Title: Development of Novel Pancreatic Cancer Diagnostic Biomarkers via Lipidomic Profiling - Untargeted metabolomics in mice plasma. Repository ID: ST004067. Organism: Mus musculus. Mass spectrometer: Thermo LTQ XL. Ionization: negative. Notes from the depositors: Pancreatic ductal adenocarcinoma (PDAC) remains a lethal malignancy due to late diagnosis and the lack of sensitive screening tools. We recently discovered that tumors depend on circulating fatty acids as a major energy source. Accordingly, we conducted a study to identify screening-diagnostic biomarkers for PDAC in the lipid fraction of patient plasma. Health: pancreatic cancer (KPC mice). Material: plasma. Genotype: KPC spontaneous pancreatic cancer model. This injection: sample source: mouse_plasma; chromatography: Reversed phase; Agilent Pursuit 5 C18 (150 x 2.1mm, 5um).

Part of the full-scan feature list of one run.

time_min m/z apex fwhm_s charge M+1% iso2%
8.97 250.1 8.2e4 188 - - -
8.97 199.0 2.9e4 30 - - -
8.97 193.0 2.7e4 18 - - -
8.97 138.0 2.6e4 46 - - -
8.97 159.0 2.4e4 28 - - -
8.97 219.0 2.0e4 13 - - -
8.99 175.0 3.5e4 25 - - -
9.03 160.9 2.8e4 21 - - -
9.04 173.0 3.0e5 65 - - -
9.04 103.0 2.2e4 11 - - -
9.05 832.6 7.5e4 11 1 56 -
9.05 527.4 4.0e4 8 - - -
9.05 239.1 2.6e4 41 - - -
9.18 855.7 3.4e4 8 - - -
9.34 201.1 2.9e4 32 - - -
9.37 187.1 3.9e4 35 - - -
9.37 327.3 2.6e4 10 - - -
9.50 690.6 8.9e4 11 1 48 -
9.54 327.3 3.0e4 8 - - -
9.60 527.4 7.1e4 9 - - -
9.65 684.6 1.5e5 10 1 46 -
9.66 854.7 8.6e4 11 1 48 -
9.66 213.0 3.5e4 6 - - -
9.66 313.3 3.4e4 35 - - -
9.69 710.6 9.1e4 9 - - -
9.72 711.6 4.0e4 7 - - -
9.73 146.3 5.3e4 11 - - -
9.73 115.6 4.0e4 17 - - -
9.75 313.3 3.9e4 37 - - -
9.82 139.0 7.8e4 44 - - -
9.82 157.0 6.1e4 65 - - -
9.82 173.1 5.6e4 164 - - -
9.82 229.2 4.5e4 72 - - -
9.82 271.2 4.5e4 69 - - -
9.82 285.2 4.4e4 69 - - -
9.82 299.3 4.4e4 68 - - -
9.82 257.2 4.1e4 68 - - -
9.82 327.3 3.6e4 25 - - -
9.82 187.1 3.6e4 26 - - -
9.83 243.2 4.4e4 70 - - -
9.89 571.5 1.9e5 9 1 35 -
10.03 181.0 1.0e5 61 - - -
10.03 306.9 3.1e4 15 - - -
10.08 103.0 4.5e4 46 - - -
10.08 115.6 3.0e4 27 - - -
10.12 249.0 1.7e5 50 - - -
10.17 239.0 4.1e4 46 - - -
10.20 316.9 9.7e4 42 - - -
10.21 327.3 2.3e4 9 - - -
10.28 187.1 2.6e4 5 - - -
10.38 857.7 7.8e4 11 1 53 -
10.39 111.0 4.7e4 223 - - -
10.39 187.0 4.1e4 23 - - -
10.39 138.0 2.3e4 12 - - -
10.45 146.3 3.2e4 18 - - -
10.46 698.6 1.2e5 11 1 53 -
10.62 187.1 2.7e4 13 - - -
10.63 115.6 3.6e4 22 - - -
10.69 666.6 8.5e4 12 - - -
10.71 213.0 2.9e4 13 - - -
10.77 115.6 4.0e4 4 - - -
10.78 692.6 3.0e5 10 1 45 10
10.78 682.6 9.7e4 11 1 48 -
10.89 285.2 3.0e4 56 - - -
10.95 327.3 2.4e4 7 - - -
10.97 146.3 2.4e4 5 - - -
11.03 115.6 2.8e4 7 - - -
11.09 257.2 3.1e4 59 - - -
11.09 271.2 3.0e4 50 - - -
11.09 313.3 2.8e4 27 - - -
11.39 712.6 1.0e5 11 1 46 -
11.54 299.3 3.1e4 13 - - -
11.54 187.1 2.7e4 6 - - -
11.66 680.6 6.8e4 14 1 47 -
11.67 670.6 2.8e4 6 - - -
11.77 229.2 2.7e4 24 - - -
11.79 599.5 2.8e5 10 1 42 -
11.90 175.0 4.0e4 80 - - -
11.98 243.2 2.3e4 5 - - -
12.14 187.0 3.6e4 48 - - -
12.14 243.2 2.4e4 5 - - -
12.34 157.0 7.4e4 108 - - -
12.34 229.2 3.2e4 34 - - -
12.42 613.5 3.6e4 11 - - -
12.42 138.0 2.9e4 15 - - -
12.55 187.0 2.8e4 22 - - -
12.56 285.2 2.6e4 15 - - -
12.56 243.2 2.4e4 12 - - -
12.59 129.0 2.1e4 9 - - -
12.81 694.6 1.4e5 13 1 43 -
12.81 684.6 5.2e4 14 - - -
13.19 187.0 2.1e4 20 - - -
13.27 257.2 2.7e4 216 - - -
13.27 229.2 2.4e4 38 - - -
13.27 452.9 2.3e4 13 - - -
13.27 313.3 2.2e4 17 - - -
13.27 271.2 2.2e4 24 - - -
13.70 313.3 2.0e4 21 - - -
13.80 138.0 2.0e4 15 - - -
14.00 175.0 1.8e4 4 - - -
14.27 627.6 1.2e5 11 1 43 -
14.27 115.5 2.9e4 4 - - -
14.27 285.2 2.7e4 202 - - -
14.29 229.2 2.6e4 70 - - -
14.29 243.2 2.5e4 103 - - -
14.30 299.3 2.8e4 172 - - -
14.30 271.2 2.5e4 79 - - -
14.72 243.0 2.4e4 46 - - -
14.72 452.9 2.1e4 4 - - -
14.89 313.3 2.0e4 8 - - -
14.92 115.6 2.2e4 6 - - -
14.93 271.2 2.3e4 4 - - -
14.94 229.2 2.2e4 23 - - -
15.07 138.0 2.1e4 9 - - -
15.07 313.3 2.1e4 10 - - -
15.27 271.2 2.2e4 18 - - -
15.27 229.2 2.0e4 7 - - -
15.37 243.1 2.2e4 19 - - -
15.62 115.6 2.3e4 6 - - -
15.62 452.9 2.1e4 8 - - -
15.62 229.2 2.0e4 25 - - -
15.87 452.9 2.1e4 6 - - -
15.87 299.3 2.0e4 6 - - -
15.88 115.6 2.3e4 15 - - -
15.91 229.2 1.9e4 9 - - -
16.22 271.2 2.2e4 9 - - -
16.24 138.0 1.9e4 7 - - -
16.43 229.2 2.5e4 23 - - -
16.52 299.3 2.0e4 5 - - -
16.70 452.9 2.2e4 13 - - -
16.70 299.3 2.1e4 6 - - -
16.71 229.2 1.9e4 14 - - -
16.76 187.0 1.9e4 6 - - -
16.76 105.0 1.9e4 8 - - -
16.88 229.2 2.3e4 5 - - -
16.88 115.6 2.2e4 4 - - -
16.89 257.2 2.3e4 26 - - -
17.13 139.0 9.8e4 39 - - -
17.13 97.0 3.1e4 31 - - -
17.28 219.0 3.0e4 15 - - -
17.46 130.0 4.1e4 23 - - -
17.50 159.0 8.0e4 5 - - -
17.53 155.0 3.5e5 13 - - -
17.53 129.0 1.1e5 14 - - -
17.53 238.9 8.6e4 42 - - -
17.54 113.0 1.8e6 17 - - -
17.54 249.0 1.1e6 16 - - -
17.54 316.9 6.9e5 12 - - -
17.54 181.0 5.8e5 14 - - -
17.54 384.9 2.6e5 13 - - -
17.54 452.9 9.4e4 11 - - -
17.60 306.9 7.7e4 36 - - -
17.63 242.9 4.5e5 17 - - -
17.63 227.0 2.3e5 15 - - -
17.63 310.9 2.1e5 13 - - -
17.63 378.9 1.4e5 11 - - -
17.63 295.0 1.2e5 11 - - -
17.65 159.0 3.9e5 7 - - -
17.71 175.0 1.4e6 14 - - -
17.71 159.0 4.2e5 7 1 14 -
17.71 161.0 2.5e5 11 - - -
17.71 164.9 1.3e5 18 - - -
17.71 145.0 7.2e4 6 - - -
17.71 173.0 7.0e4 14 - - -
17.72 304.9 3.2e5 8 - - -
17.72 189.0 2.3e5 11 - - -
17.72 288.9 2.3e5 8 - - -
17.72 262.9 9.9e4 7 - - -
17.74 147.0 6.0e4 9 - - -
17.75 139.0 5.1e4 42 - - -
18.09 130.0 3.8e4 61 - - -
18.40 254.9 2.8e4 14 - - -
18.61 147.0 2.4e4 10 - - -
19.12 130.0 2.6e4 12 - - -
19.17 219.0 2.8e4 29 - - -
19.27 147.0 2.7e4 18 - - -
19.42 378.9 3.4e4 25 - - -
19.42 130.0 2.9e4 9 - - -
19.47 219.0 2.8e4 16 - - -
19.59 130.0 2.7e4 3 - - -
